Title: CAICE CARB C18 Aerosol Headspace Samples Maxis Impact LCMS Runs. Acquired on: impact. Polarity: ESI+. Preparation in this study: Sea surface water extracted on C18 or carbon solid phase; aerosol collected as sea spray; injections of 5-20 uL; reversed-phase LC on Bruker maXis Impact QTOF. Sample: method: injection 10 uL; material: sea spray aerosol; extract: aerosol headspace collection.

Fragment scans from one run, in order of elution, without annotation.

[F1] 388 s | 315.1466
MZ,norm. int.
118.964,894
132.071,680
133.077,614
173.107,640
173.966,627
182.090,614
201.098,1000
213.023,680
230.110,640
234.049,720
247.112,747
251.156,680
266.105,707
274.194,654
274.969,707
289.084,640
304.326,654
313.195,693

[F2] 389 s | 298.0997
MZ,norm. int.
135.119,772
154.962,849
156.881,757
171.102,742
172.106,939
184.096,833
186.114,742
197.137,818
199.141,1000
211.137,788
224.084,803
243.094,742
273.106,833
281.092,939
282.088,939
284.088,894
289.089,803
292.972,757

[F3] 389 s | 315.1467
MZ,norm. int.
95.085,595
132.067,620
159.089,658
165.196,620
201.103,1000
201.153,646
202.124,633
212.114,633
215.128,595
225.160,646
235.032,633
239.154,633
253.047,646
257.135,595
281.130,608
296.098,646
297.043,658
309.132,620

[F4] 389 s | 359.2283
MZ,norm. int.
118.836,565
119.057,544
214.956,565
223.061,565
226.035,544
227.017,565
229.026,565
239.018,554
248.108,576
252.765,609
256.147,544
272.088,544
274.983,1000
299.164,554
312.997,587
323.168,750
332.283,587
348.120,717

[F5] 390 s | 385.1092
MZ,norm. int.
122.073,736
133.072,736
179.036,882
213.097,927
213.978,765
222.972,780
223.120,780
229.098,971
255.136,736
273.069,809
288.000,794
297.108,780
299.130,765
347.118,736
350.119,794
356.897,1000
358.650,882
366.184,736

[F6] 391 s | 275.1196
MZ,norm. int.
46.065,401
64.919,341
114.944,305
129.045,479
130.041,305
132.957,407
143.057,299
194.030,312
201.985,323
212.082,341
220.957,329
221.039,312
235.084,312
247.093,1000
252.067,323
252.146,371
260.101,629
273.164,323

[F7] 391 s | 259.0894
MZ,norm. int.
78.935,75
98.975,302
104.049,85
129.044,1000
130.041,256
131.059,457
132.964,111
139.084,71
143.967,73
146.089,87
147.054,75
157.063,108
176.821,70
177.990,70
180.040,75
205.072,98
219.196,82
232.087,207

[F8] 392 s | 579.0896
MZ,norm. int.
272.872,42
284.115,40
321.020,111
321.148,45
323.019,146
339.031,1000
340.032,319
341.030,490
342.027,148
343.048,49
349.029,586
350.029,91
351.024,229
352.022,61
403.071,41
430.210,41
456.694,43
493.106,44

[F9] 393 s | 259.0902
MZ,norm. int.
98.975,48
102.033,100
104.048,210
120.043,59
129.045,1000
130.043,164
131.060,727
132.064,45
147.054,155
156.057,76
157.063,261
205.075,56
231.083,67
232.088,488
233.089,119

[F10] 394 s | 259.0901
MZ,norm. int.
98.974,107
102.033,78
104.049,219
120.044,56
129.045,1000
130.044,194
131.060,555
132.061,100
142.057,80
147.055,103
156.058,81
156.889,68
157.065,154
172.106,82
196.080,57
231.079,55
232.089,701
233.092,71

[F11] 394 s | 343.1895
MZ,norm. int.
145.076,97
159.091,154
187.088,1000
188.094,180
196.922,87
197.113,97
210.114,103
225.138,127
227.022,108
237.025,106
249.139,122
265.164,97
267.148,104
285.164,147
286.178,148
307.177,142
308.191,88
323.183,130

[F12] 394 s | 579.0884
MZ,norm. int.
212.045,131
238.115,138
328.996,126
339.031,1000
340.035,377
341.022,356
342.037,181
349.031,475
350.034,265
351.020,143
352.024,131
391.139,122
396.000,129
435.137,136
440.513,150
446.279,143
453.065,122
497.164,138

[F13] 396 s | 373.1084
MZ,norm. int.
104.056,631
121.996,667
123.081,631
131.056,631
197.109,869
198.984,631
227.023,739
238.128,619
248.917,702
253.265,655
264.981,679
272.938,1000
285.122,715
309.959,739
310.121,667
315.094,679
331.961,619
371.211,643

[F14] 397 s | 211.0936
MZ,norm. int.
105.059,365
113.059,351
113.962,331
127.951,311
130.971,324
132.959,311
155.071,406
169.098,338
178.810,419
179.057,338
180.115,372
182.080,379
183.094,1000
184.089,871
194.077,568
195.091,574
196.101,453
197.102,716

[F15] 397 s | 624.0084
MZ,norm. int.
267.949,17
269.942,13
288.942,14
292.920,13
309.951,13
331.956,13
353.966,14
391.977,13
393.969,43
413.967,16
415.970,17
455.986,34
475.999,36
477.989,72
540.006,112
541.009,21
558.012,40
622.029,1000

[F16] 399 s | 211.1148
MZ,norm. int.
114.951,314
132.952,364
144.070,331
154.070,223
167.071,231
168.060,223
168.077,380
169.081,223
171.094,322
181.073,384
183.093,975
184.085,856
185.074,231
194.068,397
195.094,678
196.101,943
197.108,1000
209.105,339

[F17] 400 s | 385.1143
MZ,norm. int.
98.973,126
165.168,124
189.098,117
199.085,184
211.108,155
225.102,137
261.094,121
262.184,126
267.050,128
290.008,119
295.092,139
301.171,137
305.099,117
311.960,128
325.934,119
340.063,135
383.091,124
385.118,1000

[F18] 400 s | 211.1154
MZ,norm. int.
119.058,244
130.065,247
133.074,334
154.061,258
156.076,225
157.091,302
167.060,263
168.073,236
171.082,274
181.079,455
182.094,252
183.091,1000
184.092,217
194.070,225
195.094,354
196.100,581
197.110,499
198.115,559

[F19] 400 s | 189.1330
MZ,norm. int.
107.080,115
119.065,115
129.022,120
132.067,1000
132.969,151
134.067,117
141.035,128
145.076,224
146.083,117
147.091,158
159.091,120
160.088,115
173.109,133
174.113,115
177.075,138
181.053,148
182.085,120
187.118,110

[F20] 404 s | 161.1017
MZ,norm. int.
49.002,53
52.017,44
57.992,63
74.093,47
98.974,87
104.045,43
117.009,53
117.061,48
119.062,129
129.882,49
131.060,300
131.863,50
132.068,1000
133.072,256
134.076,44
145.076,497
146.083,407
155.071,45

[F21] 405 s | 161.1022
MZ,norm. int.
67.097,39
77.009,28
119.062,81
119.962,30
120.062,28
123.903,36
130.052,33
131.060,350
131.973,30
132.068,1000
132.146,31
133.069,90
133.106,30
141.873,30
145.075,281
146.083,140
147.091,30
154.967,29

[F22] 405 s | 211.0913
MZ,norm. int.
120.047,505
121.029,486
127.067,442
127.951,415
128.005,505
131.063,459
147.052,478
154.077,522
163.028,432
165.047,595
167.914,469
168.084,406
170.064,415
181.077,585
183.083,766
195.088,1000
195.112,505
197.112,469

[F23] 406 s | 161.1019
MZ,norm. int.
60.023,37
75.051,36
83.073,37
92.044,35
98.968,65
102.031,38
104.051,41
119.058,36
122.911,37
127.132,35
131.059,336
132.068,1000
132.927,42
133.073,100
134.932,41
143.057,36
145.076,370
146.082,138

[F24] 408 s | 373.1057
MZ,norm. int.
113.981,613
138.991,853
147.081,653
161.043,693
195.057,653
200.972,880
246.903,680
249.127,1000
254.066,827
269.148,747
274.969,640
295.229,680
296.159,814
298.993,707
313.169,667
327.109,627
355.950,773
359.170,627

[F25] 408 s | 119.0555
MZ,norm. int.
52.060,311
70.023,269
92.047,1000
93.056,311
107.074,269
107.127,293
117.039,186

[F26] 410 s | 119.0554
MZ,norm. int.
67.950,187
92.050,341
93.050,1000
102.027,252
104.879,414

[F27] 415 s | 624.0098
MZ,norm. int.
248.002,19
271.937,18
287.947,17
289.945,31
291.945,23
331.954,45
353.957,18
393.971,54
415.971,30
455.988,41
475.983,45
477.988,47
478.985,24
540.000,153
540.096,17
541.015,21
558.017,60
622.028,1000

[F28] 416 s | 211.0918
MZ,norm. int.
53.004,587
98.961,625
115.049,600
132.959,700
133.977,750
138.052,725
140.954,625
164.030,663
167.069,1000
167.913,725
170.924,688
178.074,650
182.184,675
183.047,762
183.079,663
191.969,762
195.089,988
196.101,613

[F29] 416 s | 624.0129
MZ,norm. int.
225.939,15
248.989,16
287.951,14
331.954,22
349.965,15
354.937,17
393.976,26
411.981,17
413.978,30
455.988,43
457.983,18
475.997,37
477.988,46
540.004,115
541.007,15
558.013,24
602.022,17
622.028,1000

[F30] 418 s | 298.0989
MZ,norm. int.
93.988,875
147.095,611
149.032,834
152.037,667
155.973,611
160.989,1000
171.010,611
171.101,611
188.983,778
198.995,625
223.053,639
244.090,764
253.097,611
257.249,667
263.193,611
271.092,834
280.113,611
293.768,653

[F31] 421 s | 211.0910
MZ,norm. int.
112.116,454
113.940,464
118.066,484
122.993,670
128.934,577
140.943,598
140.986,567
147.965,742
149.075,505
166.045,526
166.066,474
172.140,567
181.075,484
184.084,887
184.107,629
195.068,1000
195.093,495
203.084,536

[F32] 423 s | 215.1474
MZ,norm. int.
106.064,126
107.059,183
114.949,215
119.067,171
132.075,175
132.956,588
142.953,196
145.076,128
150.968,229
156.065,156
159.093,155
170.093,153
171.091,1000
172.096,281
182.094,128
185.107,658
186.114,407
187.125,434

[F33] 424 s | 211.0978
MZ,norm. int.
119.063,136
120.081,109
129.959,124
130.964,136
132.087,117
139.040,131
140.957,134
151.092,117
157.073,112
183.098,231
184.089,139
184.096,229
194.066,114
194.084,129
196.101,197
199.102,134
208.010,126
211.097,1000

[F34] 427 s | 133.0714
MZ,norm. int.
64.033,83
71.015,80
83.037,81
91.044,68
92.047,1000
93.050,81
104.046,112
118.052,338
119.049,74
120.064,71
120.160,80
123.976,93
131.059,409

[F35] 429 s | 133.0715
MZ,norm. int.
67.016,103
69.923,118
72.034,110
73.987,116
92.048,1000
93.053,243
97.042,156
98.030,103
106.061,268
113.966,103
118.052,371
119.050,121
119.066,364
121.959,112
128.839,105
131.062,748

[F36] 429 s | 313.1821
MZ,norm. int.
145.086,74
195.101,84
199.056,74
199.158,75
211.148,79
212.132,77
213.010,119
239.127,77
241.095,79
253.163,75
253.180,113
267.181,147
282.154,77
295.180,380
297.109,97
298.122,1000
299.128,210
300.123,77

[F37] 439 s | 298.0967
MZ,norm. int.
98.973,1000
117.074,600
130.170,670
171.085,576
181.064,565
183.066,717
187.099,541
197.012,576
210.124,541
214.054,553
249.916,670
253.950,612
254.895,588
256.937,729
266.732,588
272.147,623
273.112,623
296.101,576

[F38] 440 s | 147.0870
MZ,norm. int.
92.049,20
104.048,12
119.060,88
131.060,458
132.069,1000
133.072,79
145.077,11

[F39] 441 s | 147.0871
MZ,norm. int.
92.050,17
104.049,14
119.060,86
120.063,18
131.061,459
132.068,1000
133.071,94

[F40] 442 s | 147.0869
MZ,norm. int.
92.048,24
104.048,29
119.060,107
120.060,16
131.061,483
132.068,1000
133.070,78
134.073,11
145.076,14

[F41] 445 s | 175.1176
MZ,norm. int.
92.049,14
104.046,19
119.059,70
131.061,338
131.865,12
132.069,1000
133.071,125
145.076,123
146.081,71
147.092,12
158.086,11
159.094,26
160.099,16

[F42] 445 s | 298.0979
MZ,norm. int.
95.087,691
98.972,654
132.063,728
149.953,593
154.890,580
156.886,605
164.048,803
182.055,605
196.917,593
215.152,716
235.109,654
255.104,741
266.125,580
271.090,1000
272.110,593
274.969,728
281.163,593
292.115,593

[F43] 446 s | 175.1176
MZ,norm. int.
98.976,15
105.058,11
118.050,11
119.060,61
126.966,13
131.060,336
132.068,1000
133.071,95
145.078,145
146.083,62
147.087,25
160.098,12
173.109,15

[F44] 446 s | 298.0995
MZ,norm. int.
98.977,730
123.079,762
132.071,857
132.096,793
155.966,857
160.902,778
161.000,793
182.117,841
198.042,762
198.990,1000
217.040,793
235.874,841
256.819,937
259.061,793
267.004,762
271.098,793
274.985,810
277.077,857

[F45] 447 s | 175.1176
MZ,norm. int.
92.047,20
104.048,20
118.940,15
119.062,65
131.061,246
132.068,1000
133.072,131
145.076,140
146.083,36
159.090,30
160.104,13

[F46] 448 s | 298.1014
MZ,norm. int.
98.970,793
109.108,914
115.960,793
145.084,914
168.055,793
195.076,828
212.862,862
217.902,983
220.059,914
225.013,914
232.891,949
232.963,879
239.083,983
239.160,811
271.102,1000
274.985,811
286.124,914
289.094,983

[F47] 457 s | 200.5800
MZ,norm. int.
98.975,1000
99.983,94
113.979,102
119.062,83
121.025,108
128.047,83
134.952,116
136.952,86
137.073,96
140.962,88
145.087,83
154.969,100
159.967,116
161.973,92
174.121,92
175.984,86
177.004,112
183.091,96

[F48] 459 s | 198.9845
MZ,norm. int.
93.962,108
98.953,146
98.973,1000
103.014,113
103.034,134
116.976,262
118.966,118
132.067,131
134.959,227
136.952,101
142.953,106
144.056,121
144.951,113
145.957,141
158.979,111
159.975,118
169.078,144
183.092,207

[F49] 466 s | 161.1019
MZ,norm. int.
79.078,45
91.043,55
96.006,47
98.974,56
117.043,49
118.057,45
119.060,169
125.952,47
131.060,316
131.111,43
132.068,1000
133.071,78
143.069,53
144.080,61
145.076,564
146.086,213
148.095,44
161.106,548

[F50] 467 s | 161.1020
MZ,norm. int.
98.969,39
102.977,33
103.052,39
106.961,33
119.059,94
119.077,45
129.959,33
129.990,40
131.061,312
132.068,1000
133.072,86
135.100,39
145.077,314
145.182,34
146.084,167
147.104,39
148.086,39
148.120,33

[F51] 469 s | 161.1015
MZ,norm. int.
52.063,36
75.037,29
92.049,44
98.975,32
100.969,26
104.007,34
104.050,73
119.058,126
122.110,28
131.060,324
132.068,1000
133.071,124
133.118,29
143.061,30
145.075,366
146.083,192
147.084,40
153.818,40

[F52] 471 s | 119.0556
MZ,norm. int.
46.051,46
74.011,65
83.900,44
92.044,84
106.068,105
119.058,1000

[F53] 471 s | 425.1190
MZ,norm. int.
147.117,98
184.897,100
254.082,103
262.988,108
341.230,115
343.132,1000
344.132,211
345.113,105
351.068,108
361.140,196
361.227,120
365.113,118
368.195,125
373.672,118
380.115,118
385.883,103
403.170,103
417.279,108

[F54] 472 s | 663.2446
MZ,norm. int.
207.096,147
215.117,113
268.993,111
301.971,103
324.044,109
343.133,1000
344.131,404
361.146,175
362.183,162
495.249,111
495.279,158
497.257,105
528.979,141
538.946,120
574.140,115
583.114,115
608.435,103
650.022,103

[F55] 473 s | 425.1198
MZ,norm. int.
80.932,95
104.990,141
133.085,89
171.129,102
184.886,99
203.075,86
221.105,86
239.107,84
286.025,84
337.121,139
343.131,1000
344.132,170
345.129,95
361.160,95
385.157,84
386.231,82
391.157,126
395.137,89

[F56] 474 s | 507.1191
MZ,norm. int.
236.941,120
247.100,126
260.956,129
262.983,141
265.116,129
281.987,144
287.065,245
330.993,141
343.130,1000
344.135,530
345.132,129
361.137,225
388.035,198
399.187,132
447.047,132
449.945,126
452.069,201
505.074,153

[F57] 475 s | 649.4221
MZ,norm. int.
139.016,869
140.967,689
173.130,984
217.040,820
218.925,918
221.028,836
261.065,754
271.026,705
300.046,738
303.195,754
322.957,1000
341.039,869
344.131,771
384.018,689
509.185,689
548.628,738
567.171,803
572.050,803

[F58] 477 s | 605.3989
MZ,norm. int.
217.108,707
228.893,585
228.989,707
249.014,646
308.932,1000
322.114,585
335.189,800
342.878,723
343.129,738
357.995,600
396.811,707
398.219,816
404.002,831
413.033,646
423.841,615
443.238,692
543.115,969
560.170,600

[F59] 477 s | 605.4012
MZ,norm. int.
113.000,1000
344.914,657
404.994,641
433.231,731
451.127,850
462.886,687
462.941,836
468.000,657
483.930,776
486.190,687
505.039,731
521.103,761
523.916,671
552.843,641
564.160,850
568.850,791
592.555,641
593.509,716

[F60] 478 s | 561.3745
MZ,norm. int.
157.081,518
225.115,600
233.110,624
281.289,624
307.903,588
312.779,624
321.102,518
331.910,600
359.121,541
370.194,577
399.180,647
409.778,636
416.127,588
432.147,612
465.148,942
472.074,588
519.215,529
559.509,1000

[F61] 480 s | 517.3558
MZ,norm. int.
145.010,527
147.089,473
171.142,635
187.002,925
188.006,559
188.946,473
189.006,452
211.999,548
246.932,463
265.101,473
268.998,1000
270.065,516
292.955,495
306.940,463
346.009,452
347.071,592
458.907,495
503.141,559

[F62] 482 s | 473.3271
MZ,norm. int.
147.098,608
187.045,620
231.098,646
239.019,709
253.047,582
259.740,582
290.123,835
307.108,848
311.125,646
319.063,620
334.109,721
348.944,683
353.854,570
369.143,1000
399.077,633
405.191,646
411.168,709
453.056,570

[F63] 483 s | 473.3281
MZ,norm. int.
166.094,663
173.076,608
175.125,690
187.002,608
195.029,838
203.073,946
211.096,676
247.101,622
262.143,690
271.003,622
276.987,703
279.123,663
298.828,757
311.272,649
365.279,690
387.145,622
390.000,798
405.170,1000

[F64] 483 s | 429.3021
MZ,norm. int.
104.996,857
106.992,353
160.053,462
184.900,429
186.996,1000
201.136,370
209.070,370
218.925,370
262.985,647
263.978,353
265.010,412
270.022,378
288.844,429
310.841,403
343.225,378
363.211,437
401.863,387
427.137,361

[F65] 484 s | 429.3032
MZ,norm. int.
61.905,407
104.989,704
156.120,333
162.916,348
164.920,378
183.847,363
187.001,1000
241.123,348
244.925,363
255.054,348
262.991,474
263.049,378
312.097,378
326.243,333
343.122,341
344.143,385
382.240,370
414.652,370

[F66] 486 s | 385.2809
MZ,norm. int.
154.077,476
158.087,362
162.911,336
201.094,389
222.959,302
223.008,409
225.046,295
227.002,342
227.029,470
229.028,577
239.029,356
255.059,1000
265.055,584
267.046,376
267.073,389
343.135,550
363.044,322
365.112,315

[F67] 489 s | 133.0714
MZ,norm. int.
56.909,207
58.893,168
64.044,171
76.948,156
77.055,156
91.043,159
92.048,1000
93.054,156
93.129,195
97.886,148
99.872,177
106.066,327
118.054,333
119.840,150
129.049,177
131.061,900

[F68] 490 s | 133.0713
MZ,norm. int.
53.010,109
71.002,99
81.110,119
92.048,1000
93.051,206
104.020,109
104.052,109
105.974,97
118.052,409
126.156,114
131.062,194

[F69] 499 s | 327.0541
MZ,norm. int.
164.920,120
198.991,124
208.990,183
210.996,96
213.012,1000
214.008,117
215.010,310
223.004,153
225.011,155
229.016,134
232.043,108
236.936,110
237.013,185
239.017,103
243.938,115
255.130,101
283.148,120
297.151,139

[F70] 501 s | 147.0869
MZ,norm. int.
92.048,10
104.049,25
118.054,18
119.061,108
131.061,496
132.069,1000
133.071,78
134.072,12
145.078,16

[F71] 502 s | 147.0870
MZ,norm. int.
92.048,26
104.050,28
119.059,121
120.069,10
131.060,492
132.069,1000
133.070,100
145.076,16

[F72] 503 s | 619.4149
MZ,norm. int.
107.053,152
186.997,123
351.965,261
353.976,121
371.984,123
413.983,156
415.983,180
425.300,135
455.993,190
456.037,133
458.015,230
476.007,237
477.990,244
538.144,145
540.007,1000
558.008,235
559.066,118
617.358,126

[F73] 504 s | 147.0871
MZ,norm. int.
92.049,24
104.048,26
119.060,103
131.061,549
132.069,1000
133.071,100

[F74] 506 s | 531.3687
MZ,norm. int.
125.042,780
175.154,831
177.062,661
186.994,661
187.941,678
262.994,915
317.187,712
320.913,712
323.230,763
343.030,678
359.137,780
410.161,695
427.049,848
449.019,661
465.140,678
529.120,695
529.383,695
529.804,1000
